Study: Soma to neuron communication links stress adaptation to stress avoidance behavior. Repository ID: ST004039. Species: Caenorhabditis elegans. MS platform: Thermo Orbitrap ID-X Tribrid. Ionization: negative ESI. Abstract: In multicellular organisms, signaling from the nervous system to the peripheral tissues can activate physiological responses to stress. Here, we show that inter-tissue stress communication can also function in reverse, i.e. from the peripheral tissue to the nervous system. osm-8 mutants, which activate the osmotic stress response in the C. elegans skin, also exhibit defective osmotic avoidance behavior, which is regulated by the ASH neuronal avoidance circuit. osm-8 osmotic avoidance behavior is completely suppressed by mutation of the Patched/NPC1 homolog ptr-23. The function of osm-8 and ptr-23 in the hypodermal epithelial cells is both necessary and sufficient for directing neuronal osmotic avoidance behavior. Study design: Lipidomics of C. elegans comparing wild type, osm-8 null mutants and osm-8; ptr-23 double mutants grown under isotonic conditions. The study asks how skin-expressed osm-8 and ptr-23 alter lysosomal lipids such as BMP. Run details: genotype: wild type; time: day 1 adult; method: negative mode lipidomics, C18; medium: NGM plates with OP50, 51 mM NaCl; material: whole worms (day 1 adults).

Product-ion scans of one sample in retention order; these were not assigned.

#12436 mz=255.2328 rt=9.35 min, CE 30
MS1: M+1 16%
high (> 33 %): [255.2325]
low (≤ 8 %): [87.0085]

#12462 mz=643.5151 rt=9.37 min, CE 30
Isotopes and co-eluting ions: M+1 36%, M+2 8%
high (> 33 %): [602.2985 549.1393 363.3434 146.9353 71.9779]

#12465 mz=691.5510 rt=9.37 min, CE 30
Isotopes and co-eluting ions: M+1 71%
high (> 33 %): [121.0295]
mid (8–33 %): [238.3768 187.3446 154.4422 147.3042 143.8978 130.2084 113.5318 84.2620 78.5565]

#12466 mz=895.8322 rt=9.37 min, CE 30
high (> 33 %): [325.3132]
mid (8–33 %): [336.6824]

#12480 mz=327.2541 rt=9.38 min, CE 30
high (> 33 %): [309.2434 223.0121 97.0102 59.0138]

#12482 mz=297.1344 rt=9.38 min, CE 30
high (> 33 %): [297.2432]
mid (8–33 %): [297.2805]
low (≤ 8 %): [297.2036 297.1740 297.1338]

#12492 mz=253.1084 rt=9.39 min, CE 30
high (> 33 %): [209.1550]
mid (8–33 %): [219.9301]

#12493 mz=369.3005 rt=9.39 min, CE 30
high (> 33 %): [179.8489 90.0781 75.1080 62.9099]

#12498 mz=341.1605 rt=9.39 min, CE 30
high (> 33 %): [182.9639 163.0942 59.0137]

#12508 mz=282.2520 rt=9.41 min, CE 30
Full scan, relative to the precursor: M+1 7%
high (> 33 %): [282.2522]
low (≤ 8 %): [234.8096 169.0392 99.0459 78.0435 61.9135]

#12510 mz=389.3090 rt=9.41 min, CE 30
high (> 33 %): [59.0138]
low (≤ 8 %): [321.3621 221.7137 164.6169 158.3125 87.4402 79.7965 78.4286 71.9731 66.6423 64.2996 52.1110]

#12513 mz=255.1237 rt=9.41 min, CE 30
high (> 33 %): [255.2325]
mid (8–33 %): [255.1970]
low (≤ 8 %): [255.2597 255.1603 255.1240]

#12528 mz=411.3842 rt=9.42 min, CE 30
high (> 33 %): [119.7839 99.1668 73.2445 71.9446 61.8364 59.0140]

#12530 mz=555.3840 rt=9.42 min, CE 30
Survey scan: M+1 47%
high (> 33 %): [555.3846]
low (≤ 8 %): [73.9904]

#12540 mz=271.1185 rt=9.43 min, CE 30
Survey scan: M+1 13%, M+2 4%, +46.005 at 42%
high (> 33 %): [271.1181 87.0087]

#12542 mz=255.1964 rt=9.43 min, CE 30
high (> 33 %): [255.1969]
low (≤ 8 %): [67.0564]

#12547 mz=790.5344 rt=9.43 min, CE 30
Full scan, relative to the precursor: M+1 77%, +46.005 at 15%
high (> 33 %): [301.2173 281.2486]
mid (8–33 %): [790.5411 506.3239 305.2483 257.2274 168.0429]
low (≤ 8 %): [302.2206 282.2517 277.2167 224.0692]

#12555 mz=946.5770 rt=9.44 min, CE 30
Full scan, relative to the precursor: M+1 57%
high (> 33 %): [141.0168]
low (≤ 8 %): [913.2702 423.8296 414.4020]

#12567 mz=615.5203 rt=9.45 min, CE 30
high (> 33 %): [366.6016 260.6982 127.7924 103.0375]

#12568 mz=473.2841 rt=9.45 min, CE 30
high (> 33 %): [473.2822 59.0137]
mid (8–33 %): [247.9097 100.8858 87.0089 70.0292]

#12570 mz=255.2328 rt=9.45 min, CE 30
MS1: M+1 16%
high (> 33 %): [255.2325]
mid (8–33 %): [255.1971]
low (≤ 8 %): [255.3032 255.2865 255.2595 255.1606 255.1228 255.0855]

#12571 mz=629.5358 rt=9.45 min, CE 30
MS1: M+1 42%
high (> 33 %): [288.9668 150.6940 86.0119 84.4206 75.1374 72.5457]

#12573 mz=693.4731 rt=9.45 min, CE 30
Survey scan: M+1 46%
high (> 33 %): [205.4196 165.8772 104.5997 98.6988 75.6454]

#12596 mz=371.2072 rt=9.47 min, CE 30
high (> 33 %): [371.2101 248.8735 237.2297 87.0090 59.0140]

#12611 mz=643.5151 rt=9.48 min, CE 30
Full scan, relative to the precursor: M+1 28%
high (> 33 %): [414.5778 182.6823 129.1674 105.6708 102.6348 78.8869 78.0763]

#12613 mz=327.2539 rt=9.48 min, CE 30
high (> 33 %): [327.2565 59.0139]
mid (8–33 %): [247.6778 103.1044 81.5401 56.7005]

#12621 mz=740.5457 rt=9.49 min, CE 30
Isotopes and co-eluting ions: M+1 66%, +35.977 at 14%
high (> 33 %): [740.5422 288.2924]
mid (8–33 %): [305.2505 293.2124 279.2323 267.2330 265.2177 253.2181 251.2014 241.2175]
low (≤ 8 %): [281.2499 227.2022 168.0438 152.9957]

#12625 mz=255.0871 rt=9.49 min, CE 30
high (> 33 %): [72.0386]

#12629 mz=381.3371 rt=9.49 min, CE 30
high (> 33 %): [381.3307]
mid (8–33 %): [3170.9382 2121.8965]

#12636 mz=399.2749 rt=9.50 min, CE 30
high (> 33 %): [389.6307 119.2768 115.8287 94.7051 70.7758 69.2067 64.5625 59.0139 52.0991]

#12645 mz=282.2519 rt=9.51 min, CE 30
high (> 33 %): [282.2525]
mid (8–33 %): [51.0575]
low (≤ 8 %): [126.9241 87.1004 79.9985]

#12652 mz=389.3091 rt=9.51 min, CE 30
high (> 33 %): [59.0138]
mid (8–33 %): [202.5270 198.8747 114.2479 67.8066]

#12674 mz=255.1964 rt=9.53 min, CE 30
high (> 33 %): [255.2325]
mid (8–33 %): [255.1969]
low (≤ 8 %): [255.2598 255.1624 255.1236]

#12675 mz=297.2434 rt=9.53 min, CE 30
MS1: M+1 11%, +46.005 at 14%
high (> 33 %): [297.2435]
low (≤ 8 %): [67.0728]

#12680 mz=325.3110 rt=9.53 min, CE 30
high (> 33 %): [325.3133]
mid (8–33 %): [206.9199 170.1109 69.9235]

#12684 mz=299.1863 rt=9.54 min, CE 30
high (> 33 %): [299.1886 251.9604 95.0755 93.0562 59.0139]

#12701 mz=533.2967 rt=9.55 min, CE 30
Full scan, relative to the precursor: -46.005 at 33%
high (> 33 %): [384.6458 281.6337 228.0406 72.4620 59.0141]

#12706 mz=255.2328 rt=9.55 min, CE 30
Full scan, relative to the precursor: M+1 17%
high (> 33 %): [255.2326]
low (≤ 8 %): [87.0087]

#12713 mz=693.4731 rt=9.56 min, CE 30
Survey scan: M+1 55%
high (> 33 %): [677.6843 170.5854 100.6767 73.7777]

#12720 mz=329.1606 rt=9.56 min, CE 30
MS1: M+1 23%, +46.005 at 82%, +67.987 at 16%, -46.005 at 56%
high (> 33 %): [329.1627 87.0090 59.0139]
mid (8–33 %): [255.1647]

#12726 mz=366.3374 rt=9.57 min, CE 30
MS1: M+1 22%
high (> 33 %): [366.3379]
low (≤ 8 %): [325.4607 321.3170 82.4548 77.6120 73.4806 70.4241 66.5158 57.4010]

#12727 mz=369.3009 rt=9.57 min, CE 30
high (> 33 %): [369.3062]
mid (8–33 %): [279.1350 59.0142]

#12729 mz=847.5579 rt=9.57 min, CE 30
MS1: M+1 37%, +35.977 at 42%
high (> 33 %): [371.0846 301.2186 281.2499 139.8930]

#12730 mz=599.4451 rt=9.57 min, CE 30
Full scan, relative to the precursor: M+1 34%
high (> 33 %): [309.7952 277.1233 166.9486 146.0830 89.9018]

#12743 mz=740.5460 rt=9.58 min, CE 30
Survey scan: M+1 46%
high (> 33 %): [740.5427 288.2926 241.2172]
mid (8–33 %): [279.2330 265.2180 253.2172 251.2014 152.9958]
low (≤ 8 %): [305.2495 289.2968 281.2482 267.2343]

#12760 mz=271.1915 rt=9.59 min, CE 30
high (> 33 %): [271.1941 135.9686 87.0091 59.0140 57.0344]

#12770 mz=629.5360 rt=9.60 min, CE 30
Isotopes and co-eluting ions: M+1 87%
high (> 33 %): [221.4495 179.4577 109.7459]

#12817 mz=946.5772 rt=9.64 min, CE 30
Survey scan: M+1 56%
high (> 33 %): [141.0168]
low (≤ 8 %): [864.0589 603.8492 528.5948 258.9139]

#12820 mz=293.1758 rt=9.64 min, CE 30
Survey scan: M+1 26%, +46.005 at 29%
high (> 33 %): [293.1782 249.1862 246.2084 236.1046 193.1603]

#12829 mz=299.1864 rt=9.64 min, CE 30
high (> 33 %): [299.1886 87.0089 59.0139]
mid (8–33 %): [216.0470 88.9857 87.0447 69.9200 55.8911]

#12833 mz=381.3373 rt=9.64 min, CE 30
high (> 33 %): [83.1028 81.7209 79.2034 66.5451]

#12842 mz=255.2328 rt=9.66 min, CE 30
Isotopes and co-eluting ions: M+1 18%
high (> 33 %): [255.2325]
low (≤ 8 %): [87.0086]

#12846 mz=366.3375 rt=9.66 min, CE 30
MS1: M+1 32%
high (> 33 %): [366.3376]
mid (8–33 %): [128.2372 110.7251 104.0816 83.2449 58.2707]

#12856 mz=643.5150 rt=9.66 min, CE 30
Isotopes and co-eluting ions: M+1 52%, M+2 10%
high (> 33 %): [584.6528 102.9024 89.0037 70.7221 68.4087]

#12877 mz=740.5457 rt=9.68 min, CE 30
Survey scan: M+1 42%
high (> 33 %): [740.5464 288.2925 241.2173]
low (≤ 8 %): [289.2961 152.9957]

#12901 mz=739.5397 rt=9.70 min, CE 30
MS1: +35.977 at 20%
high (> 33 %): [288.2926 241.2173]
mid (8–33 %): [287.2864 152.9960]
low (≤ 8 %): [739.5420 469.2573]

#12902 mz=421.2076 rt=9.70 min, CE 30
high (> 33 %): [356.7145 240.5773 196.1138 154.4970 123.7457 59.0141]

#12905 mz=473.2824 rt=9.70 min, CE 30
high (> 33 %): [473.2833]
mid (8–33 %): [87.0081 59.0138]

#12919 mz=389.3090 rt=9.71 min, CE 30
high (> 33 %): [59.0138]
mid (8–33 %): [87.0089 68.0838]
low (≤ 8 %): [301.7240]

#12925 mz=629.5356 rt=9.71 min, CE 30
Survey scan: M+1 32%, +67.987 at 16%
high (> 33 %): [550.4345 544.7374 509.4149 426.3161 335.9302 332.4061 310.7040 273.0640 204.1346 183.7975 161.9575 146.1003 99.9202 92.9297]

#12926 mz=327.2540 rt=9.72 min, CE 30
high (> 33 %): [327.2561 59.0140]
mid (8–33 %): [234.7890 113.0610 112.9978 59.8969 51.9436]

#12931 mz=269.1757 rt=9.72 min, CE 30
high (> 33 %): [269.1777 82.0634]

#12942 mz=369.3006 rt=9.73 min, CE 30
high (> 33 %): [369.2985 59.0138]
mid (8–33 %): [183.0677 98.9005 53.0611]

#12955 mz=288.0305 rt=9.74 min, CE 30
high (> 33 %): [59.0138]
mid (8–33 %): [227.9722]
low (≤ 8 %): [203.9735 185.9626]

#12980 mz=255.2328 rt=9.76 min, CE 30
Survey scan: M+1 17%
high (> 33 %): [255.2325]
low (≤ 8 %): [125.0584]

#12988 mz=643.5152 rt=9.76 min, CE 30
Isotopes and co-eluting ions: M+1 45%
high (> 33 %): [410.6332 299.6908 258.7478 245.6410 183.4706 147.8935 107.3916]

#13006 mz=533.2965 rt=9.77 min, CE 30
high (> 33 %): [286.0234 245.4255 188.4892 112.7696 97.0660 93.6802 79.2946 59.0138]

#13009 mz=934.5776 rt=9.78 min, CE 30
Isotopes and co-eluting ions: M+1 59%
high (> 33 %): [141.0169]
mid (8–33 %): [871.4040 743.2646 595.7605 383.3604 292.0699 166.1956 127.0029]

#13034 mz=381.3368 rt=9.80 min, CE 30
high (> 33 %): [352.0347 257.0739 101.9626 59.0137]

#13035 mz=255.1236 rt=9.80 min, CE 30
high (> 33 %): [255.1224 85.9767]

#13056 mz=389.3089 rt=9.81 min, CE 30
high (> 33 %): [59.0138]
mid (8–33 %): [87.0086]
low (≤ 8 %): [148.4236 105.3874 77.6351 55.3841]

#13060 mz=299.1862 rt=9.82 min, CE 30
high (> 33 %): [299.1904 217.0030 136.0415 113.0605 97.0657 87.0087 59.0137]
mid (8–33 %): [281.2130 180.8456 66.0710]

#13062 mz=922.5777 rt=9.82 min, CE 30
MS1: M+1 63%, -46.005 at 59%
high (> 33 %): [141.0168]
low (≤ 8 %): [503.6643 460.2539 175.0184]

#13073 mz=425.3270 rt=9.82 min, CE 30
high (> 33 %): [425.3261 356.7944 174.4784 168.5740 156.6828 149.6074 148.7133 52.0361]

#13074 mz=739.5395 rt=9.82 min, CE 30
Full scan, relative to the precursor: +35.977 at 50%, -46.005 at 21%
high (> 33 %): [288.2926 241.2171]
mid (8–33 %): [607.0062 544.0425 540.3406 301.2162 287.2867 222.1872 220.0398 152.9955]

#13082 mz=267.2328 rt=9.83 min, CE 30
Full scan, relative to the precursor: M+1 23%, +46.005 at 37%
high (> 33 %): [267.2329]
low (≤ 8 %): [60.0847]

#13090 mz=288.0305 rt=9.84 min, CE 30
high (> 33 %): [59.0138]
mid (8–33 %): [227.9728 203.9736]
low (≤ 8 %): [228.9805]

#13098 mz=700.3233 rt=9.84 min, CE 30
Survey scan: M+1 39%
high (> 33 %): [496.5049 133.5164 105.5784 101.2255 100.5077 88.0441]

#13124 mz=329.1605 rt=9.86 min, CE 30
high (> 33 %): [329.1629 59.0138]
mid (8–33 %): [143.0707 87.0085]

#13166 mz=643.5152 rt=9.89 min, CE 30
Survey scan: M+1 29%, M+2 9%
high (> 33 %): [473.4776 365.7525 321.0652 245.1492 131.1272]

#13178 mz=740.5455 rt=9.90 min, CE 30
high (> 33 %): [305.2498 288.2926 267.2332 265.2169]
mid (8–33 %): [279.2326 277.2180 255.2343 253.2157 251.2006 241.2180]
low (≤ 8 %): [543.5224 195.2461]

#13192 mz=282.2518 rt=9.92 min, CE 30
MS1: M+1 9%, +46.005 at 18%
high (> 33 %): [282.2517]
low (≤ 8 %): [252.1859 212.0659 204.8232 157.1529]

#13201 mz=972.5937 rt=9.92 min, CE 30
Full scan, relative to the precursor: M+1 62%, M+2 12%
high (> 33 %): [141.0168]
low (≤ 8 %): [718.7839 583.0060 536.4477 520.1611 211.9762 145.8290]

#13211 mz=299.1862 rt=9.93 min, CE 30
high (> 33 %): [299.1900 288.2094 87.0089 59.0138]

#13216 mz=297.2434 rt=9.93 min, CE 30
high (> 33 %): [297.2435]
mid (8–33 %): [297.2810]
low (≤ 8 %): [297.2041 297.1749]

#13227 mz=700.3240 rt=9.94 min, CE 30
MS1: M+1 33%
high (> 33 %): [628.5953 431.0504 263.1453 157.1364]

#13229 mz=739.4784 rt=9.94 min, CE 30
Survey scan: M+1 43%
high (> 33 %): [267.2318 265.2174]
mid (8–33 %): [305.2477 288.2939 281.2493 279.2337 277.2173 255.2329 251.2020 227.2025]
low (≤ 8 %): [302.2223 241.2176 224.0696 168.0424]

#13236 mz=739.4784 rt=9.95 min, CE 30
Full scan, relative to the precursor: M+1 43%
high (> 33 %): [305.2505 279.2334 267.2333 265.2181]
mid (8–33 %): [288.2938 277.2213 251.2027 241.2184]

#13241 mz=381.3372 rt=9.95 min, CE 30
high (> 33 %): [381.3333]
mid (8–33 %): [92.1609 77.5638 73.6739 60.8364 51.6813]

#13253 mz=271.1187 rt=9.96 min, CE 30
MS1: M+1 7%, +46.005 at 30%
high (> 33 %): [271.1204 87.0089]
mid (8–33 %): [227.1296 59.0139]

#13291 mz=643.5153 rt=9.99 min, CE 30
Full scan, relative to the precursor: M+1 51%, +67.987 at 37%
high (> 33 %): [493.2596 438.9391 309.1186 269.2495 104.0977]
